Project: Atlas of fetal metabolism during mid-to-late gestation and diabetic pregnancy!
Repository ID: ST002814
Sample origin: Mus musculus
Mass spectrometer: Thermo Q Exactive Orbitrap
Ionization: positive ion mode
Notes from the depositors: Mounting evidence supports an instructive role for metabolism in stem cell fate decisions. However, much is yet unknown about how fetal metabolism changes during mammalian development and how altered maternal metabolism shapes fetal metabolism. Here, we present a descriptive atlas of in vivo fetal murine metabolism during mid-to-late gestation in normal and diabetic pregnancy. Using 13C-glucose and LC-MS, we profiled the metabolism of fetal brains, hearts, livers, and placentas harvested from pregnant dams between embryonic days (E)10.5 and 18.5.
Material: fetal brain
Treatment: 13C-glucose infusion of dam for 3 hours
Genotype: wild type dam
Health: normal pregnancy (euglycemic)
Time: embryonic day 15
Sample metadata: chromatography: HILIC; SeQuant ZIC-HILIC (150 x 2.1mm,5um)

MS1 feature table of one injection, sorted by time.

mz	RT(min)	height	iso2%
380.1571	8.88	2.1e4	-
141.0506	8.88	1.8e4	-
212.1399	8.88	1.8e4	-
279.1007	8.88	1.3e4	-
335.0728	8.94	1.3e5	-
233.1126	8.94	7.4e4	-
502.9433	8.94	5.9e4	-
465.0772	8.94	5.0e4	-
248.0868	8.94	4.8e4	-
299.9692	8.94	4.6e4	-
248.0759	8.94	4.3e4	-
600.9201	8.94	3.6e4	-
203.0063	8.94	3.0e4	-
294.0812	8.94	2.8e4	-
500.9812	8.94	2.1e4	-
218.9838	8.94	1.9e4	-
401.9172	8.94	1.6e4	-
291.1114	8.94	1.6e4	-
394.1883	8.94	1.3e4	-
114.0550	8.94	1.3e4	-
212.1030	8.99	1.0e5	-
459.9012	8.99	1.0e5	-
88.1125	8.99	6.0e4	-
379.9353	8.99	5.8e4	-
212.1082	8.99	5.5e4	-
261.9846	8.99	4.7e4	-
706.0820	8.99	4.6e4	-
618.3239	8.99	4.4e4	-
617.6966	8.99	3.7e4	-
522.2018	8.99	3.2e4	-
212.0320	8.99	3.2e4	-
122.0812	8.99	3.1e4	-
346.0401	8.99	2.4e4	-
213.0155	8.99	2.2e4	-
219.0608	8.99	2.2e4	-
359.9609	8.99	2.1e4	-
164.0551	8.99	2.0e4	-
329.1558	8.99	1.9e4	-
389.1307	9.04	1.0e5	-
617.9475	9.04	8.9e4	-
212.1320	9.04	8.5e4	-
588.0849	9.04	8.2e4	-
402.0551	9.04	7.0e4	-
205.0816	9.04	6.9e4	-
119.0897	9.04	5.9e4	-
416.8592	9.04	4.5e4	-
310.0860	9.04	4.4e4	-
433.8861	9.04	4.3e4	-
353.9196	9.04	3.9e4	-
186.1598	9.04	3.6e4	-
198.0240	9.04	3.6e4	-
160.0966	9.04	3.5e4	-
198.0653	9.04	3.4e4	-
196.9609	9.04	3.1e4	-
266.0863	9.04	2.5e4	-
109.0286	9.04	2.5e4	-
244.0660	9.04	2.4e4	-
481.8836	9.04	2.2e4	-
166.0861	9.04	2.0e4	-
784.1556	9.04	2.0e4	-
443.9418	9.04	2.0e4	-
284.1332	9.04	1.8e4	-
337.1149	9.04	1.8e4	-
198.1239	9.04	1.8e4	-
457.9384	9.04	1.7e4	-
120.9661	9.04	1.7e4	-
262.0916	9.04	1.3e4	-
213.0938	9.09	1.0e5	-
98.9845	9.09	7.2e4	-
181.0705	9.09	5.2e4	-
336.8931	9.09	4.8e4	-
545.0430	9.09	4.8e4	-
279.6854	9.09	4.7e4	-
414.8832	9.09	4.2e4	-
203.0825	9.09	3.9e4	-
112.0508	9.09	3.7e4	-
140.0105	9.09	3.6e4	-
562.1534	9.09	3.5e4	-
400.8994	9.09	3.5e4	-
116.0109	9.09	3.4e4	-
310.0960	9.09	3.0e4	-
438.8411	9.09	3.0e4	-
244.1174	9.09	2.7e4	-
304.0590	9.09	2.6e4	-
196.0801	9.09	2.6e4	-
285.1204	9.09	2.4e4	-
210.0607	9.09	2.2e4	-
246.0360	9.09	2.2e4	-
457.9247	9.09	2.0e4	-
249.0459	9.09	1.9e4	-
207.0051	9.09	1.9e4	-
330.0743	9.09	1.8e4	-
281.0730	9.09	1.6e4	-
285.0924	9.09	1.4e4	-
171.1721	9.09	1.2e4	-
298.0585	9.09	1.1e4	-
452.3207	9.09	1.0e4	-
219.0261	9.14	2.0e5	-
212.0841	9.14	1.8e5	-
212.0863	9.14	1.7e5	-
278.0629	9.14	1.6e5	-
243.0259	9.14	1.5e5	10
618.1983	9.14	6.8e4	-
618.0726	9.14	6.6e4	-
215.1020	9.14	6.6e4	-
617.8221	9.14	6.3e4	-
256.9272	9.14	6.0e4	-
176.9612	9.14	5.1e4	-
152.0704	9.14	4.6e4	-
212.0724	9.14	4.0e4	-
227.2223	9.14	4.0e4	-
469.0487	9.14	3.6e4	-
132.1018	9.14	3.3e4	-
293.1446	9.14	2.6e4	-
109.0763	9.14	2.6e4	-
142.0861	9.14	2.5e4	-
220.0575	9.14	2.2e4	-
618.4486	9.14	2.1e4	-
332.0529	9.14	2.1e4	-
156.0252	9.14	2.0e4	-
266.0498	9.14	2.0e4	-
193.9879	9.14	2.0e4	-
290.1703	9.14	1.9e4	-
273.9538	9.14	1.9e4	-
512.9471	9.14	1.8e4	-
198.1121	9.14	1.8e4	-
280.0696	9.14	1.6e4	-
398.9927	9.14	1.6e4	-
212.0615	9.20	2.1e5	-
212.1769	9.20	1.9e5	-
273.0363	9.20	1.6e5	24
204.0612	9.20	1.5e5	-
126.1026	9.20	1.4e5	-
283.0183	9.20	1.1e5	-
219.0050	9.20	8.5e4	19
313.0286	9.20	7.2e4	-
247.1030	9.20	6.1e4	-
171.0050	9.20	5.7e4	-
333.0854	9.20	5.1e4	-
228.1227	9.20	5.1e4	-
282.0998	9.20	4.9e4	-
237.0154	9.20	4.6e4	-
278.9091	9.20	3.9e4	-
358.8751	9.20	3.9e4	-
432.0652	9.20	3.1e4	-
267.0564	9.20	3.0e4	-
706.3685	9.20	3.0e4	-
290.0629	9.20	2.7e4	-
276.0737	9.20	2.2e4	-
309.0145	9.20	2.1e4	-
705.9380	9.20	2.1e4	-
213.0475	9.20	2.1e4	-
174.0151	9.20	1.9e4	-
184.0920	9.20	1.8e4	-
496.9695	9.20	1.7e4	-
277.0497	9.20	1.7e4	-
218.1243	9.20	1.6e4	-
189.1230	9.20	1.6e4	-
484.1152	9.20	1.5e4	-
170.1285	9.20	9.3e3	-
194.1173	9.25	1.2e5	-
308.0737	9.25	7.6e4	-
228.1954	9.25	5.6e4	-
303.0467	9.25	5.1e4	-
212.1148	9.25	4.7e4	-
291.0468	9.25	4.7e4	-
257.1487	9.25	4.3e4	-
706.2251	9.25	3.2e4	-
321.0574	9.25	3.1e4	-
347.1665	9.25	3.1e4	-
276.0465	9.25	3.0e4	-
240.9246	9.25	2.8e4	-
219.0973	9.25	2.6e4	-
408.1060	9.25	2.3e4	-
338.9009	9.25	1.7e4	-
238.0189	9.25	1.5e4	-
89.0713	9.25	1.4e4	-
280.2627	9.25	1.2e4	-
200.1280	9.25	9.1e3	-
231.0107	9.30	2.2e5	-
338.0141	9.30	4.7e4	-
246.9847	9.30	4.0e4	-
250.0377	9.30	3.5e4	-
294.1395	9.30	3.3e4	-
706.5104	9.30	2.3e4	-
198.9431	9.30	2.0e4	-
202.1070	9.30	9.9e3	-
333.0589	9.35	1.9e5	-
292.1326	9.35	1.3e5	-
316.0323	9.35	1.2e5	-
293.1359	9.35	8.9e4	-
589.0430	9.35	5.7e4	-
428.0783	9.35	3.5e4	-
665.0372	9.35	3.3e4	-
298.0219	9.35	2.8e4	-
212.0684	9.35	2.7e4	-
502.9852	9.35	2.4e4	-
591.0498	9.35	2.2e4	-
193.1332	9.35	2.1e4	-
595.0624	9.35	1.9e4	-
